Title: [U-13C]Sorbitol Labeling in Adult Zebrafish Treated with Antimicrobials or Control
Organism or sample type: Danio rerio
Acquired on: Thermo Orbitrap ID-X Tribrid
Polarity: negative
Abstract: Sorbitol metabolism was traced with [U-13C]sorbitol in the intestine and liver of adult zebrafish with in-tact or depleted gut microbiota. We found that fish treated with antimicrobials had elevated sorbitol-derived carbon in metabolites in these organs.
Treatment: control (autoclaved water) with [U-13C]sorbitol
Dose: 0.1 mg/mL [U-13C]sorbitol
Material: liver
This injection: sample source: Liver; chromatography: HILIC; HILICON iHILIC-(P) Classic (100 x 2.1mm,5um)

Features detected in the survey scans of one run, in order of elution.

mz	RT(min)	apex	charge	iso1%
361.260	1.31	3.8e3	-	-
338.161	1.31	3.8e3	-	-
211.134	1.31	2.1e4	-	-
285.207	1.31	1.3e4	-	-
373.259	1.31	9.5e3	-	-
249.152	1.31	8.0e3	-	-
914.589	1.31	4.4e3	-	-
384.185	1.31	4.3e3	-	-
919.626	1.31	3.5e3	-	-
510.333	1.31	3.3e3	-	-
247.170	1.32	9.2e3	-	-
424.217	1.32	6.2e3	-	-
291.160	1.32	6.2e3	-	-
430.353	1.32	4.4e3	-	-
872.638	1.32	3.1e3	-	-
223.134	1.33	1.1e4	-	-
269.212	1.33	8.1e3	-	-
774.544	1.33	6.4e3	-	-
938.591	1.33	5.7e3	1	59
328.159	1.33	4.6e3	-	-
242.147	1.33	3.9e3	-	-
877.580	1.33	3.2e3	-	-
890.591	1.34	7.1e4	1	55
814.539	1.34	1.1e4	1	78
555.273	1.34	7.0e3	-	-
255.197	1.34	6.0e3	-	-
354.175	1.34	5.2e3	-	-
892.606	1.35	5.5e4	1	51
888.576	1.35	5.5e4	1	56
842.591	1.35	4.3e4	1	47
844.607	1.35	3.9e4	1	54
378.232	1.35	3.3e4	1	19
846.622	1.35	2.3e4	1	47
454.227	1.35	1.7e4	-	-
878.592	1.35	1.1e4	-	-
936.576	1.35	7.8e3	1	71
804.554	1.35	7.4e3	1	44
918.622	1.35	6.3e3	-	-
832.607	1.35	6.0e3	1	55
812.525	1.35	4.8e3	-	-
916.607	1.35	4.7e3	1	60
802.539	1.35	4.5e3	-	-
225.186	1.35	4.5e3	-	-
450.232	1.35	4.3e3	-	-
96.066	1.35	4.3e3	-	-
880.605	1.35	4.2e3	-	-
771.517	1.35	4.1e3	-	-
381.213	1.35	3.8e3	-	-
768.550	1.35	3.3e3	-	-
816.576	1.35	9.4e4	1	54
788.524	1.35	8.2e4	1	47
838.560	1.35	6.3e4	1	50
786.508	1.35	3.5e4	1	57
862.560	1.35	2.6e4	1	66
746.513	1.35	2.2e4	1	58
909.550	1.35	2.1e4	1	73
911.564	1.35	2.0e4	1	68
776.524	1.35	1.8e4	-	-
792.577	1.35	1.3e4	1	56
832.514	1.35	1.2e4	-	-
848.545	1.35	8.7e3	1	47
850.596	1.35	7.4e3	1	51
740.524	1.35	5.6e3	1	60
772.529	1.35	5.3e3	-	-
905.519	1.35	5.1e3	1	56
326.143	1.35	4.9e3	-	-
870.622	1.35	4.8e3	1	53
295.155	1.35	4.5e3	-	-
376.180	1.35	3.4e3	-	-
96.064	1.35	3.3e3	-	-
805.579	1.35	3.0e3	-	-
297.170	1.36	3.1e4	1	21
367.234	1.36	1.6e4	1	19
193.159	1.36	1.3e4	-	-
307.155	1.36	1.2e4	1	15
907.534	1.36	1.2e4	1	54
871.534	1.36	1.1e4	1	63
820.514	1.36	9.4e3	1	54
850.560	1.36	7.2e3	1	61
814.561	1.36	5.5e3	1	83
389.163	1.36	5.3e3	-	-
810.529	1.36	5.0e3	-	-
876.576	1.36	4.6e3	-	-
852.575	1.36	3.9e3	-	-
895.535	1.36	3.4e3	-	-
376.216	1.36	3.2e3	-	-
881.519	1.37	8.3e4	1	51
806.498	1.37	5.6e4	1	49
857.518	1.37	3.2e4	1	57
736.493	1.37	2.2e4	1	43
587.360	1.37	1.6e4	1	47
879.503	1.37	1.3e4	1	51
742.539	1.37	1.2e4	1	44
716.524	1.37	9.8e3	1	44
73.295	1.37	8.8e3	-	-
224.165	1.37	8.1e3	-	-
714.508	1.37	7.5e3	1	32
73.294	1.37	7.5e3	-	-
760.492	1.37	7.4e3	1	48
207.139	1.37	7.2e3	-	-
897.550	1.37	6.6e3	-	-
879.596	1.37	6.2e3	-	-
529.321	1.37	6.0e3	-	-
899.565	1.37	4.8e3	1	69
817.557	1.37	4.7e3	-	-
285.170	1.37	4.2e3	-	-
830.593	1.37	4.1e3	-	-
869.610	1.37	4.0e3	-	-
296.183	1.37	3.7e3	-	-
603.355	1.37	3.5e3	-	-
750.507	1.37	3.3e3	-	-
722.513	1.37	3.1e3	-	-
221.155	1.38	7.9e4	1	12
220.146	1.38	2.7e4	-	-
855.503	1.38	2.4e4	1	48
527.305	1.38	1.1e4	1	39
861.549	1.38	1.0e4	-	-
777.527	1.38	9.7e3	-	-
738.508	1.38	8.5e3	1	53
767.543	1.38	8.4e3	-	-
744.554	1.38	7.1e3	1	39
869.518	1.38	6.6e3	1	55
400.180	1.38	5.1e3	-	-
804.577	1.38	4.4e3	-	-
374.201	1.38	3.8e3	-	-
329.152	1.39	2.2e4	-	-
241.180	1.39	8.3e3	-	-
323.171	1.39	7.3e3	-	-
271.227	1.39	6.5e3	-	-
226.181	1.39	6.2e3	-	-
442.227	1.39	5.4e3	-	-
375.179	1.39	4.1e3	-	-
283.191	1.39	3.3e3	-	-
466.227	1.39	3.0e3	-	-
286.202	1.39	7.6e4	1	12
318.228	1.39	2.3e4	1	14
269.139	1.39	1.1e4	-	-
309.191	1.39	1.1e4	-	-
833.518	1.39	9.4e3	-	-
370.169	1.39	7.3e3	-	-
169.050	1.39	5.2e3	-	-
257.212	1.39	4.3e3	-	-
211.170	1.39	4.0e3	-	-
227.165	1.40	1.4e4	-	-
272.186	1.40	6.3e3	-	-
300.127	1.40	5.0e3	-	-
378.194	1.40	4.3e3	-	-
239.164	1.40	3.9e3	-	-
513.289	1.41	1.9e4	1	38
221.150	1.41	3.1e3	-	-
344.183	1.42	7.4e3	-	-
348.185	1.42	4.9e3	-	-
346.169	1.43	4.4e3	-	-
94.981	1.43	4.2e3	-	-
227.130	1.43	3.0e3	-	-
213.149	1.44	2.7e4	1	12
258.171	1.44	1.0e4	-	-
274.202	1.44	7.6e3	-	-
243.196	1.44	6.9e3	-	-
209.154	1.44	6.7e3	-	-
298.112	1.44	5.3e3	-	-
404.204	1.44	4.9e3	-	-
871.691	1.44	4.8e3	-	-
290.197	1.44	3.7e3	-	-
255.162	1.44	3.3e3	-	-
761.582	1.44	3.0e4	1	48
228.070	1.44	1.3e4	-	-
438.188	1.44	5.0e3	-	-
362.291	1.44	3.9e3	-	-
253.111	1.44	3.0e3	-	-
499.273	1.45	6.8e3	-	-
207.105	1.45	3.3e3	-	-
283.155	1.45	3.2e3	-	-
229.146	1.46	6.4e3	-	-
253.144	1.47	2.3e4	-	-
251.150	1.47	2.1e4	-	-
501.290	1.47	8.8e3	-	-
251.165	1.47	4.3e3	-	-
281.176	1.47	3.6e3	-	-
374.229	1.47	3.4e3	-	-
199.134	1.48	4.7e4	1	10
169.123	1.48	1.8e4	-	-
481.236	1.48	1.2e4	1	28
293.186	1.48	9.9e3	-	-
518.304	1.48	8.0e3	-	-
325.165	1.48	6.8e3	-	-
319.176	1.48	5.9e3	-	-
285.134	1.48	3.1e3	-	-
388.180	1.48	1.6e4	-	-
229.181	1.48	1.6e4	-	-
381.192	1.48	1.4e4	-	-
376.143	1.48	1.3e4	-	-
213.015	1.48	1.3e4	-	-
259.155	1.48	1.2e4	-	-
344.154	1.48	1.1e4	1	33
394.227	1.48	9.9e3	-	-
113.000	1.48	8.3e3	-	-
300.254	1.48	6.5e3	-	-
440.211	1.48	5.8e3	-	-
303.181	1.48	4.8e3	-	-
